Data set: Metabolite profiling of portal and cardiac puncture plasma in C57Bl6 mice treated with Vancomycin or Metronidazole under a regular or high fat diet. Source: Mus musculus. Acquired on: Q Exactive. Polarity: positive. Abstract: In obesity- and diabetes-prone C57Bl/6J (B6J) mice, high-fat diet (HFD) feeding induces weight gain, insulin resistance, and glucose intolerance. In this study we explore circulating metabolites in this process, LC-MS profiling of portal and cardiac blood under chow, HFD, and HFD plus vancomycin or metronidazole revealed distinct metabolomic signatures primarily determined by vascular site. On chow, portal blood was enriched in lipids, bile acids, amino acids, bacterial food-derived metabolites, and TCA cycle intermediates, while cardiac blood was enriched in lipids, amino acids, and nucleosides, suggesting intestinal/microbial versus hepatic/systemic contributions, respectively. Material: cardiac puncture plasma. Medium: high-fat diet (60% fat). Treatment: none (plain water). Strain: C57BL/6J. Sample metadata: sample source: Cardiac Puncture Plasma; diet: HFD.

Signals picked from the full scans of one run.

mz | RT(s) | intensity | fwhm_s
206.885 | 462 | 2.0e7 | 3
606.292 | 462 | 8.7e6 | 4
104.106 | 462 | 2.5e7 | 4
290.845 | 462 | 2.1e7 | 3
79.021 | 463 | 5.3e6 | 1
646.283 | 463 | 7.2e6 | 3
564.323 | 463 | 5.5e6 | 4
562.323 | 464 | 6.9e7 | 4
524.368 | 464 | 1.4e8 | 4
582.292 | 465 | 2.2e7 | 3
195.976 | 465 | 3.4e6 | 3
546.352 | 465 | 9.3e6 | 4
544.337 | 466 | 6.6e7 | 4
120.065 | 466 | 1.4e7 | 2
148.060 | 466 | 5.0e6 | 3
560.308 | 466 | 1.8e7 | 3
566.318 | 466 | 3.3e6 | 3
522.353 | 467 | 6.8e7 | 3
122.924 | 467 | 4.0e6 | 2
510.353 | 467 | 6.8e6 | 3
558.292 | 469 | 1.8e7 | 4
520.337 | 470 | 1.7e8 | 4
542.319 | 470 | 1.0e7 | 5
106.049 | 470 | 9.8e6 | 3
79.021 | 470 | 7.8e6 | 1
534.293 | 471 | 2.1e7 | 6
496.337 | 471 | 3.5e8 | 4
522.342 | 471 | 6.3e6 | 3
518.319 | 471 | 2.0e7 | 5
79.021 | 473 | 6.4e6 | 3
104.106 | 474 | 9.5e6 | 4
494.321 | 474 | 7.0e6 | 5
79.021 | 474 | 6.9e6 | 3
90.054 | 474 | 4.2e6 | 1
102.127 | 475 | 3.5e6 | 4
79.021 | 476 | 6.5e6 | 2
102.127 | 476 | 3.6e6 | 3
90.054 | 477 | 4.1e7 | 2
90.055 | 477 | 4.5e7 | 2
134.018 | 477 | 5.7e6 | 4
482.358 | 478 | 4.8e6 | 3
102.127 | 480 | 3.6e6 | 2
79.021 | 480 | 6.5e6 | 3
79.021 | 481 | 6.9e6 | 1
132.065 | 482 | 4.4e6 | 4
102.127 | 482 | 3.5e6 | 7
133.060 | 483 | 4.4e6 | 1
232.153 | 483 | 1.2e7 | 4
79.021 | 484 | 6.1e6 | 1
133.060 | 485 | 8.0e6 | 2
76.039 | 485 | 5.3e6 | 3
130.086 | 485 | 5.2e6 | 2
155.042 | 485 | 3.3e6 | 3
79.021 | 487 | 6.3e6 | 2
79.021 | 488 | 6.3e6 | 1
76.075 | 488 | 4.8e6 | 1
102.127 | 489 | 3.5e6 | 11
76.075 | 490 | 8.0e6 | 2
169.057 | 490 | 6.3e7 | 1
147.076 | 491 | 2.0e8 | 1
151.047 | 491 | 7.6e6 | 2
191.039 | 492 | 4.0e6 | 6
147.076 | 492 | 3.5e8 | 3
130.049 | 492 | 1.3e8 | 4
169.057 | 492 | 8.9e7 | 4
185.031 | 492 | 3.9e7 | 5
152.031 | 492 | 7.2e6 | 5
79.021 | 492 | 7.1e6 | 9
148.079 | 492 | 1.8e7 | 4
84.044 | 492 | 4.2e6 | 3
117.073 | 493 | 4.8e6 | 2
116.070 | 494 | 1.1e8 | 3
117.073 | 494 | 5.3e6 | 2
104.106 | 495 | 1.1e7 | 1
360.135 | 495 | 6.6e6 | 3
137.070 | 496 | 1.1e7 | 1
105.110 | 498 | 1.0e7 | 1
137.070 | 498 | 2.2e7 | 3
79.021 | 498 | 6.3e6 | 6
104.106 | 499 | 3.8e8 | 3
104.106 | 500 | 3.9e8 | 3
105.110 | 500 | 2.2e7 | 4
160.132 | 502 | 5.2e6 | 1
218.137 | 503 | 4.5e6 | 4
79.021 | 503 | 6.4e6 | 7
102.127 | 503 | 3.3e6 | 7
160.132 | 504 | 1.3e7 | 3
136.047 | 506 | 6.6e6 | 1
170.032 | 506 | 5.1e6 | 8
416.195 | 506 | 4.0e6 | 5
132.076 | 507 | 4.3e8 | 4
154.058 | 507 | 2.2e7 | 5
263.144 | 507 | 2.0e7 | 4
285.126 | 507 | 1.3e7 | 5
133.073 | 507 | 4.7e6 | 4
133.079 | 508 | 1.6e7 | 3
176.102 | 509 | 8.6e6 | 1
184.985 | 509 | 5.0e6 | 14
159.076 | 511 | 5.5e6 | 4
176.102 | 511 | 1.5e7 | 3
